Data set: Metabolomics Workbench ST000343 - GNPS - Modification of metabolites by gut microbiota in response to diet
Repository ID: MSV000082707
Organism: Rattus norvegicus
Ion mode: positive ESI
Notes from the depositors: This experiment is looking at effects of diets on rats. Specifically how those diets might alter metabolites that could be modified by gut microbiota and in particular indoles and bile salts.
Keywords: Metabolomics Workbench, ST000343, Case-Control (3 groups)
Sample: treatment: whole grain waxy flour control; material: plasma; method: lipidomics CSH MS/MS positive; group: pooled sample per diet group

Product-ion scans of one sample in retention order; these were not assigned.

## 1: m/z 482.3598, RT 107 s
57.0693	39
86.0953	23
100.8766	6
104.1051	100
107.0307	9
124.9931	33
130.0363	10
147.0874	6
161.9562	7
184.0704	47
221.2758	7
278.1401	13
322.2961	9
322.3719	6
340.1640	7
359.4458	8
375.1651	7
454.1984	12

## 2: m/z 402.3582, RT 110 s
53.9985	14
67.0506	52
85.0961	24
85.1169	17
86.1039	15
97.1012	21
101.1016	44
172.0912	57
172.1400	10
230.0598	10
240.1525	10
250.1802	12
283.2699	100
306.0414	10
320.1591	26
320.2088	12
351.2948	11
360.1898	20

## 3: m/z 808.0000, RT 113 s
46.0137	7
102.8640	6
178.1341	10
230.8185	6
236.0477	8
271.9177	16
313.7472	6
319.3486	9
348.9670	10
423.4079	8
458.9190	8
577.3941	6
602.3342	9
636.9847	7
744.8928	6
785.2919	6
797.9621	6
807.9885	100

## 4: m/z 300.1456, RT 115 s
45.0500	14
71.0933	11
90.9709	33
92.0578	14
95.0772	11
102.0803	24
106.0627	100
106.1121	13
137.0051	15
137.0330	16
166.0111	31
166.0538	15
170.0838	27
210.1250	13
221.1052	13
250.8927	13
256.8473	11
282.3039	11

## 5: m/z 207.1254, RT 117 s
42.0363	100
42.0533	14
82.0644	57
82.0854	20
104.0508	41
156.0320	10

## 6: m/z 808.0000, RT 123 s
118.9562	72
192.1649	53
210.9573	35
304.9073	38
431.9521	38
431.9898	37
462.2740	44
524.0604	43
585.9537	41
623.0061	45
673.9373	41
675.9622	100
682.2272	42
685.3235	60
715.0383	65
731.7039	51
747.1667	38
763.6480	86

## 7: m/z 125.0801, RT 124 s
40.9786	17
40.9921	16
95.0663	100
95.1301	14
112.9207	13

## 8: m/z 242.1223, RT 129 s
78.9890	10
80.9646	6
87.9684	7
92.0552	46
92.0905	8
93.0556	20
93.0997	7
106.0654	100
116.0582	20
131.9152	6
166.2016	7
167.1805	6
173.7902	6
173.8634	6
177.8855	6
205.0695	15
211.0323	6
214.0633	10

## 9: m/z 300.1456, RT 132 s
41.0423	9
62.0575	9
80.0477	18
84.0639	16
93.0612	9
106.0670	100
106.1186	6
141.8338	5
141.9467	5
160.0857	6
168.9082	5
170.9298	6
177.0630	20
181.1179	5
210.1813	5
215.8555	5
259.9418	7
270.1565	7

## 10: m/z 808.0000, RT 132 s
111.9442	14
163.8185	13
213.2332	12
342.0202	19
374.7015	13
397.7508	11
399.4099	14
533.7656	11
534.9077	12
557.0925	11
573.4249	14
608.4257	11
669.6278	25
675.9430	19
675.9830	12
712.6420	12
733.8039	11
807.9897	100

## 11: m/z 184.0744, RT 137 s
45.0323	65
51.0368	10
71.0721	100
84.8661	10
92.0408	40
92.0584	17
98.9817	22
122.9435	9
125.0014	18
130.1746	15
135.1151	9
141.0397	12

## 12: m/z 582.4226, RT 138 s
60.0835	13
104.1091	100
110.8973	26
118.8631	12
184.0695	46
233.1459	13
233.1961	11
244.1742	10
246.8254	17
252.7664	11
281.7339	11
362.3370	11
366.1670	10
381.9482	10
506.3495	51
506.5415	13
524.3669	67
524.9382	12

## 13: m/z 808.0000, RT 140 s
219.7913	8
314.1434	7
320.7237	7
327.3306	9
358.6846	8
415.8340	21
439.3688	11
450.9132	11
486.0967	8
505.2278	7
516.9786	17
563.7574	9
617.7885	8
654.0351	9
675.9709	32
676.2551	8
753.7909	8
808.0097	100

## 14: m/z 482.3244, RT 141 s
43.0188	42
43.0310	14
44.0501	45
45.0344	22
62.0259	14
178.0770	13
236.0396	12
236.2957	16
247.1998	13
303.8550	13
341.2941	100
341.3636	21
366.0324	12
376.3231	14
427.7634	15
435.2848	16
438.7956	15
454.7500	12

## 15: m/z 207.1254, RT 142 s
63.0257	100
63.0708	10
84.9585	38
91.0526	56
128.0656	28
147.1500	11
161.2114	10
165.1074	26
171.1851	20
185.9343	22

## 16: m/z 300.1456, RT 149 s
93.0570	24
106.0649	100
111.9533	5
125.8970	5
133.0868	9
142.1780	7
145.1297	5
146.0741	7
147.0945	6
165.0074	7
191.9349	6
227.7828	6
238.1436	8
246.0995	7
290.9977	5
294.7788	7

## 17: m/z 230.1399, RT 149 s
41.0420	23
50.9325	11
65.9776	10
80.0514	21
91.0471	97
91.0848	20
108.0575	20
111.0998	21
114.0829	16
124.0840	100
143.9765	10
180.0527	12
193.7750	11
194.0907	10
223.2543	11

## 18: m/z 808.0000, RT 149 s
69.9214	6
101.1097	4
101.9759	5
201.9970	28
256.1739	8
261.7702	6
304.2660	5
353.8395	4
465.0295	6
470.1967	5
474.0655	5
559.3854	5
572.1580	10
594.7606	4
646.8647	7
694.0718	5
710.9189	5
807.9976	100

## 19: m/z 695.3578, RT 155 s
59.0621	100
191.1113	18
209.2095	7
320.7842	5
480.1488	30
480.2518	5
607.2597	6
652.3029	5
659.2305	5

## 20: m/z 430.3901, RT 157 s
43.0510	8
55.0547	7
71.0867	12
195.0190	5
248.0045	4
271.0485	4
299.2272	5
311.2968	100
311.3619	22
312.3025	9
315.3757	5
362.3052	16
376.1780	10
395.3789	4

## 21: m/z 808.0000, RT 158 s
97.1163	9
132.0947	17
221.1392	8
284.2278	7
313.6755	8
392.8779	7
401.0986	8
413.0350	8
425.7862	12
481.3074	7
497.9203	10
517.0051	8
580.0315	8
685.5476	9
722.6732	8
746.5452	10
758.3555	9
807.9922	100

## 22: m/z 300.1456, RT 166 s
77.0355	8
93.0575	17
106.0640	100
106.1127	4
158.9076	7
180.0223	5
186.0508	12
231.2018	6
264.1240	7

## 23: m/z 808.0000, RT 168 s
164.1353	44
181.9458	40
203.9094	44
247.8234	56
277.9869	100
284.9070	37
339.8216	43
353.2329	48
383.2409	48
452.2363	44
466.1074	40
474.1322	94
505.9115	40
512.5058	55
633.4858	41
751.9781	52
765.7122	48
799.6327	60

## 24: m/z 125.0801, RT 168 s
42.1713	29
56.0507	100
56.0702	46
56.0956	39
64.7285	26
65.6732	60
78.0552	26
79.2426	29
89.3097	77
105.7691	33
106.1932	27
109.6017	44
115.5740	42
122.7716	45

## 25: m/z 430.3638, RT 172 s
45.0464	100
114.9123	7
297.2716	9
304.1357	5
311.3084	12
321.1865	12

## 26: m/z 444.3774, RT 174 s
45.0307	9
59.0616	100
80.9534	64
121.0657	27
121.1005	12
151.0287	9
168.8335	10
174.1802	12
197.2012	9
216.9566	10
316.1114	26
316.1433	33
340.3746	9
378.0636	9
386.1710	43
396.0448	9

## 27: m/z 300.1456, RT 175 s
45.0324	24
87.9306	12
92.9839	23
93.0621	46
106.0629	100
108.9762	26
109.1026	14
131.0856	11
159.0940	17
160.0926	42
168.0487	19
169.0102	20
186.8316	16
217.1685	38
243.0092	11
255.8630	12
258.9285	17
300.1437	50

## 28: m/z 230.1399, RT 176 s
41.0390	100
42.0429	21
53.0408	20
53.0820	11
59.9957	13
80.0536	51
102.0255	11
107.0693	35
108.0706	40
118.0697	27
130.0602	73
130.0951	12
131.0618	32
148.0790	14
149.0797	25
185.8051	11
189.1109	15
190.0176	12

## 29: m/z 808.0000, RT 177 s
91.8958	6
189.1518	5
246.9561	5
327.1138	16
327.1612	10
329.7464	5
354.0213	6
440.0677	5
456.4962	7
555.2087	6
687.1829	6
689.2528	13
689.3117	7
761.2554	5
778.1779	6
799.9920	16
804.7087	7
807.9920	100

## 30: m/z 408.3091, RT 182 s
81.0179	100
81.0634	24
94.0244	33
95.0321	34
117.0234	17
123.0635	29
151.0992	17
178.1216	37
220.7511	52
224.9049	16
235.1229	16
250.1736	35
283.2352	40
319.9632	17
395.2076	19
